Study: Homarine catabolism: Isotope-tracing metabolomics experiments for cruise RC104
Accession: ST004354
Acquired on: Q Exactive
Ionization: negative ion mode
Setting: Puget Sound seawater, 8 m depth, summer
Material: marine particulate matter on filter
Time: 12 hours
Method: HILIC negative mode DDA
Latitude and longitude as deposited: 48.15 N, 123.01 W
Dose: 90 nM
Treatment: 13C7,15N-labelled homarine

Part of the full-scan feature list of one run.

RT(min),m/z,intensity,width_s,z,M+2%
24.57,758.7791,1.4e5,12,-,-
24.58,579.8105,8.0e5,34,-,-
24.58,171.9596,7.0e5,43,-,-
24.58,590.8145,6.1e5,36,-,-
24.58,462.8684,4.3e5,33,-,-
24.58,791.7384,3.9e5,27,-,-
24.58,205.9653,2.9e5,24,-,-
24.58,754.0819,2.6e5,15,-,-
24.58,560.3159,2.1e5,15,2,-
24.58,271.9377,1.6e5,18,-,-
24.60,559.8141,1.4e6,28,1,-
24.60,100.0004,6.5e5,42,-,-
24.60,526.8413,4.1e5,17,-,-
24.60,683.4390,3.0e5,18,-,-
24.60,101.9877,2.5e5,45,-,-
24.60,719.7637,2.0e5,30,-,-
24.60,450.8416,1.6e5,50,-,-
24.60,261.9177,1.2e5,17,-,-
24.61,401.8706,1.2e6,39,-,-
24.61,348.3874,9.9e5,36,2,-
24.61,61.1148,4.3e5,7,-,-
24.61,362.8912,3.5e5,36,-,-
24.61,537.8323,3.4e5,15,-,-
24.61,614.8008,2.4e5,19,-,-
24.61,643.7967,2.4e5,27,-,-
24.61,749.7605,1.9e5,20,-,-
24.61,227.9475,1.8e5,23,-,-
24.61,705.7973,1.6e5,20,-,-
24.61,767.4133,1.3e5,28,-,-
24.61,161.9752,1.3e5,24,-,-
24.61,633.7945,1.2e5,7,-,-
24.62,228.9314,4.1e7,52,1,1
24.62,294.9035,2.5e7,45,1,-
24.62,334.8962,2.2e7,45,1,-
24.62,144.9744,1.1e7,43,1,-
24.62,367.8819,9.4e6,36,-,-
24.62,440.8604,6.7e6,41,1,4
24.62,824.7253,2.9e6,35,-,-
24.62,314.9000,1.6e6,31,-,-
24.62,654.7880,5.6e5,27,-,-
24.62,738.7565,5.6e5,24,1,-
24.62,652.7894,5.4e5,33,-,-
24.62,277.9246,5.2e5,39,-,-
24.62,473.8592,3.2e5,23,-,-
24.62,601.8055,3.1e5,22,-,-
24.62,402.8834,2.7e5,27,-,-
24.62,508.8364,2.4e5,23,-,-
24.62,579.8236,2.2e5,25,-,-
24.62,769.7702,1.9e5,13,-,-
24.62,217.9392,1.5e5,26,-,-
24.62,580.3122,1.4e5,32,-,-
24.62,822.7517,1.4e5,13,-,-
24.62,864.7176,1.2e5,17,-,-
24.62,376.9068,1.2e5,18,-,-
24.62,548.8280,1.2e5,13,-,-
24.64,347.8857,1.1e7,38,1,-
24.64,612.7964,5.8e6,36,-,-
24.64,484.8502,2.7e6,39,-,-
24.64,718.7610,1.8e6,30,-,-
24.64,665.7788,1.1e6,27,1,-
24.64,206.9494,1.1e6,27,-,-
24.64,401.3695,1.0e6,31,-,-
24.64,378.8860,8.9e5,38,-,-
24.64,440.8861,8.9e5,46,-,-
24.64,685.7744,8.6e5,26,-,-
24.64,368.3836,7.9e5,33,-,-
24.64,526.8284,5.6e5,29,-,-
24.64,189.9420,5.1e5,46,-,-
24.64,296.9192,3.8e5,39,-,-
24.64,621.8147,3.4e5,17,-,-
24.64,696.7799,3.2e5,4,-,-
24.64,417.8555,2.5e5,30,-,-
24.64,686.2763,2.2e5,13,-,-
24.64,204.9701,2.0e5,38,-,-
24.64,736.7974,1.8e5,7,-,-
24.64,610.8233,1.7e5,27,-,-
24.64,137.9536,1.6e5,36,-,-
24.64,727.7793,1.3e5,15,-,-
24.65,506.8319,5.4e6,40,-,-
24.65,100.9980,9.8e5,4,-,-
24.65,632.7927,7.3e5,27,-,-
24.65,771.7431,5.1e5,21,-,-
24.65,802.7427,3.8e5,23,-,-
24.65,283.9115,3.4e5,34,-,-
24.65,420.8773,2.6e5,5,-,-
24.65,760.7519,2.1e5,12,-,-
24.65,663.8061,2.0e5,15,-,-
24.65,270.9425,1.9e5,40,-,-
24.65,359.8915,1.8e5,42,-,-
24.65,789.4041,1.4e5,20,-,-
24.65,716.7886,1.3e5,27,-,-
24.67,402.8720,4.7e5,40,-,-
24.67,165.9725,3.3e5,37,-,-
24.67,825.7286,3.1e5,32,-,-
24.67,666.2805,2.2e5,19,-,-
24.67,205.9415,1.8e5,37,-,-
24.67,632.8064,1.8e5,28,-,-
24.67,381.8794,1.5e5,25,-,-
24.67,813.7339,1.2e5,14,-,-
24.67,747.7883,1.2e5,21,-,-
24.67,310.9349,1.2e5,45,-,-
24.69,202.9520,1.7e6,47,-,-
24.69,190.9543,7.2e5,48,-,-
24.69,256.9266,6.0e5,42,-,-
24.69,613.7995,4.7e5,37,-,-
24.69,187.9546,3.0e5,39,-,-
24.69,480.8528,2.4e5,29,-,-
24.69,253.9270,2.4e5,26,-,-
24.69,844.7207,2.2e5,12,-,-
24.69,399.8837,1.5e5,18,-,-
24.69,685.7894,1.3e5,12,-,-
24.69,348.8936,1.2e5,27,-,-
24.69,112.9844,1.2e5,33,-,-
24.70,389.8769,9.0e5,36,-,-
24.70,177.9464,5.3e5,38,-,-
24.70,295.4052,4.0e5,39,-,-
24.70,155.9643,2.7e5,35,-,-
24.70,468.8553,2.2e5,26,-,-
24.70,694.8061,1.8e5,31,-,-
24.72,65.9973,1.6e6,17,-,-
24.72,123.0188,7.9e5,10,-,-
24.72,61.0008,4.0e5,10,-,-
24.72,111.9742,2.0e5,38,-,-
24.72,211.9524,1.7e5,37,-,-
24.72,153.0408,1.5e5,25,-,-
24.72,168.0770,1.5e5,29,-,-
24.72,129.9747,1.3e5,16,-,-
24.74,707.7700,2.1e5,5,-,-
24.74,557.8416,1.7e5,27,-,-
24.74,115.9715,1.3e5,37,-,-
24.76,243.9187,4.2e5,30,-,-
24.76,269.9584,1.3e5,41,-,-
24.76,461.8370,1.3e5,14,-,-
24.76,297.9145,1.2e5,9,-,-
24.80,123.0188,7.7e5,11,-,-
24.80,336.8888,1.2e5,13,-,-
24.82,567.8009,1.3e5,9,-,-
24.84,395.3719,1.2e5,7,-,-
